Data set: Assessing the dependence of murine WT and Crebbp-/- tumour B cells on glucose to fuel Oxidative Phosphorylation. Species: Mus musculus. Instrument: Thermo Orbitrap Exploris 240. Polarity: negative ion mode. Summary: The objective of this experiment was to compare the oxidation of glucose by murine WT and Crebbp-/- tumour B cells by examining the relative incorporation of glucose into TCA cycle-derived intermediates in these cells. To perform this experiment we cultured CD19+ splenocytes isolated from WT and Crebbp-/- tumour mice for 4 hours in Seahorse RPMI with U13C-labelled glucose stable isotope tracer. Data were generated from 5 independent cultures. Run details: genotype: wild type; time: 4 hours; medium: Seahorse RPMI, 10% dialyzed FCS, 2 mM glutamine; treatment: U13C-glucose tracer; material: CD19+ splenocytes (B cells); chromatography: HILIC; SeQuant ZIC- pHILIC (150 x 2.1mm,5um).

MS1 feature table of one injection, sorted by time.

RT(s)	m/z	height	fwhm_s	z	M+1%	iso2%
604	387.035	5.6e5	6	1	9	4
604	289.068	5.0e5	8	1	10	-
604	387.044	1.9e5	8	1	10	-
604	271.057	1.4e5	8	-	-	-
604	447.011	3.8e4	6	-	-	-
605	91.022	4.8e5	105	-	-	-
605	196.923	8.0e4	9	-	-	-
606	334.870	3.4e4	10	-	-	-
606	216.909	3.3e4	8	-	-	-
607	314.871	6.0e4	14	-	-	-
607	358.869	4.4e4	39	-	-	-
607	180.952	3.9e4	158	-	-	-
608	220.900	4.3e4	63	-	-	-
610	272.883	4.4e5	4	-	-	-
610	236.023	1.1e5	8	-	-	-
611	527.970	4.9e4	42	-	-	-
613	276.895	8.7e4	113	-	-	-
613	253.924	4.8e4	25	-	-	-
614	88.988	4.8e5	8	-	-	-
614	252.924	3.7e5	32	-	-	-
614	238.910	1.7e5	130	-	-	-
614	312.891	1.6e5	12	-	-	-
614	330.902	1.6e5	13	1	16	-
614	611.145	1.2e5	9	1	27	-
614	228.921	1.1e5	8	-	-	-
614	200.986	1.0e5	77	-	-	-
614	186.965	6.9e4	8	-	-	-
614	396.854	5.2e4	69	-	-	-
615	234.914	3.0e5	15	-	-	-
615	348.912	6.8e4	12	-	-	-
615	288.950	4.8e4	8	-	-	-
615	408.879	3.7e4	34	-	-	-
615	426.889	3.7e4	14	-	-	-
616	428.016	1.6e5	129	-	-	-
616	136.962	1.0e5	186	-	-	-
617	138.971	5.0e5	8	-	-	-
617	118.999	4.1e4	74	-	-	-
617	166.975	3.8e4	6	-	-	-
618	272.883	6.2e5	5	-	-	-
618	195.906	4.4e5	4	-	-	-
618	192.911	1.5e5	4	-	-	-
618	350.860	1.4e5	8	-	-	-
618	178.884	1.3e5	6	-	-	-
618	275.872	1.2e5	5	-	-	-
618	273.883	1.1e5	5	-	-	-
618	185.902	7.3e4	9	-	-	-
618	169.985	4.4e4	7	-	-	-
618	428.838	4.3e4	10	-	-	-
619	196.885	2.1e5	8	-	-	-
619	117.929	1.8e5	5	-	-	-
619	96.972	3.3e4	22	-	-	-
620	216.909	1.5e5	4	-	-	-
620	267.953	6.7e4	7	-	-	-
620	264.942	6.6e4	7	-	-	-
620	349.902	5.8e4	24	-	-	-
620	83.025	4.6e4	22	-	-	-
620	247.057	4.3e4	5	-	-	-
620	254.904	4.9e5	9	-	-	-
620	350.892	8.8e4	31	-	-	-
620	236.893	8.4e4	11	-	-	-
620	288.987	5.3e4	10	-	-	-
620	374.863	4.4e4	10	-	-	-
620	334.870	4.3e4	8	-	-	-
621	196.923	3.3e5	7	-	-	-
621	308.048	2.6e5	10	1	7	11
621	272.914	2.5e5	10	-	-	-
621	314.896	2.0e5	9	-	-	-
621	175.937	1.1e5	11	-	-	-
621	238.901	9.3e4	11	-	-	-
621	332.881	7.8e4	12	-	-	-
621	434.853	7.0e4	15	-	-	-
621	428.006	6.7e4	13	-	-	-
621	196.932	6.5e4	9	-	-	-
621	98.964	6.3e4	11	-	-	-
621	97.960	6.1e4	8	-	-	-
621	336.868	5.0e4	6	-	-	-
621	253.914	4.0e4	16	-	-	-
621	454.829	3.9e4	9	-	-	-
621	218.944	3.5e4	4	-	-	-
621	158.935	3.3e4	13	-	-	-
622	98.956	3.6e5	11	-	-	-
622	252.915	3.6e5	18	-	-	-
622	216.919	3.5e5	10	-	-	-
622	216.909	2.7e5	5	-	-	-
622	336.878	1.1e5	10	-	-	-
622	118.942	7.7e4	10	-	-	-
622	195.927	6.3e4	5	-	-	-
622	525.983	6.1e4	7	-	-	-
622	406.025	5.6e4	11	-	-	-
622	282.953	4.5e4	10	-	-	-
622	176.917	4.2e4	6	-	-	-
622	156.927	3.4e4	13	-	-	-
622	352.843	3.3e4	10	-	-	-
623	232.884	5.1e4	9	-	-	-
623	256.900	3.3e4	12	-	-	-
624	330.861	3.8e4	15	-	-	-
624	255.903	3.4e4	26	-	-	-
625	270.925	4.3e5	24	-	-	-
625	348.903	3.7e5	38	-	-	-
625	111.009	1.2e5	8	-	-	-
625	330.892	9.7e4	34	-	-	-
625	271.925	5.2e4	18	-	-	-
626	129.019	5.3e5	9	1	8	-
627	350.900	5.3e4	61	-	-	-
627	426.880	5.3e4	31	-	-	-
627	623.971	3.5e4	32	-	-	-
629	198.893	5.2e4	8	-	-	-
630	410.881	3.8e4	85	-	-	-
631	390.981	4.8e4	37	-	-	-
632	640.140	5.4e4	9	-	-	-
633	313.004	1.2e5	58	-	-	-
633	374.847	4.1e4	30	-	-	-
633	298.877	3.3e4	140	-	-	-
634	273.883	1.1e5	7	-	-	-
634	194.901	6.8e4	9	-	-	-
635	350.860	9.3e4	6	-	-	-
635	254.875	7.7e4	141	-	-	-
635	272.878	3.4e4	12	-	-	-
636	442.017	1.5e5	24	1	15	-
636	189.040	4.8e4	10	-	-	-
636	315.880	3.8e4	33	-	-	-
637	117.929	2.3e5	6	-	-	-
637	154.966	1.4e5	13	-	-	-
638	313.891	5.9e4	59	-	-	-
638	314.897	4.0e4	7	-	-	-
639	314.880	2.6e5	31	-	-	-
639	482.961	1.7e5	33	-	-	-
640	209.030	2.0e5	78	-	-	-
640	461.160	3.8e4	162	-	-	-
640	139.007	3.1e5	115	-	-	-
640	208.045	3.9e4	94	-	-	-
640	195.992	3.7e4	38	-	-	-
641	194.946	6.9e5	29	-	-	-
641	487.978	7.4e4	27	-	-	-
641	386.035	4.3e4	86	-	-	-
641	335.101	3.5e4	53	-	-	-
642	165.058	8.0e4	94	-	-	-
643	253.924	7.6e4	64	-	-	-
643	390.950	4.6e4	52	-	-	-
643	136.950	3.9e4	118	-	-	-
647	326.916	1.8e5	8	-	-	-
647	328.920	1.6e5	8	-	-	-
647	248.939	1.3e5	8	-	-	-
647	246.936	1.1e5	9	-	-	-
647	209.049	9.7e4	87	-	-	-
647	325.916	8.1e4	9	-	-	-
647	247.938	6.1e4	8	-	-	-
647	404.880	5.0e4	8	-	-	-
648	324.914	1.2e5	9	-	-	-
648	250.942	1.2e5	8	-	-	-
648	426.889	6.6e4	50	-	-	-
648	406.882	5.7e4	8	-	-	-
648	294.880	5.2e4	56	-	-	-
651	205.035	6.4e4	42	-	-	-
651	194.900	3.7e4	13	-	-	-
652	330.902	3.2e5	59	1	17	11
652	348.912	1.6e5	59	-	-	-
652	149.009	9.1e4	83	-	-	-
652	175.947	6.4e4	70	-	-	-
653	234.914	5.1e5	59	-	-	-
653	312.891	3.3e5	59	-	-	-
653	254.921	5.1e4	32	-	-	-
653	265.148	4.4e4	105	-	-	-
654	193.026	1.1e5	30	-	-	-
654	312.972	7.1e4	81	-	-	-
654	390.868	6.1e4	47	-	-	-
654	270.935	4.5e4	63	-	-	-
654	236.910	4.1e4	55	-	-	-
656	192.911	2.5e5	7	-	-	-
656	273.883	1.7e5	6	-	-	-
656	350.860	1.4e5	8	-	-	-
656	196.903	9.4e4	7	-	-	-
656	274.880	4.2e4	10	-	-	-
658	117.929	2.1e5	5	-	-	-
658	114.934	1.1e5	6	-	-	-
658	152.927	7.4e4	179	-	-	-
658	118.927	5.6e4	6	-	-	-
658	422.087	4.4e4	7	-	-	-
658	519.145	3.8e4	62	-	-	-
660	260.892	8.5e4	154	-	-	-
661	214.939	3.8e4	111	-	-	-
661	316.888	3.8e4	89	-	-	-
661	408.879	6.6e4	55	-	-	-
661	294.993	5.6e4	28	-	-	-
661	116.983	4.8e4	42	-	-	-
662	196.929	8.9e4	169	-	-	-
662	215.056	5.6e4	118	-	-	-
664	140.072	5.7e4	154	-	-	-
665	158.944	1.3e5	171	-	-	-
666	78.959	4.3e5	19	-	-	-
666	235.913	5.5e4	59	-	-	-
666	248.023	5.0e4	12	-	-	-
666	204.034	3.4e4	13	-	-	-
666	214.883	3.2e4	23	-	-	-
667	173.009	9.0e4	25	-	-	-
667	481.977	3.9e4	42	-	-	-
668	449.998	6.1e4	119	-	-	-
669	240.871	3.8e4	14	-	-	-
671	585.047	7.5e4	9	-	-	-
671	215.092	3.4e4	182	-	-	-
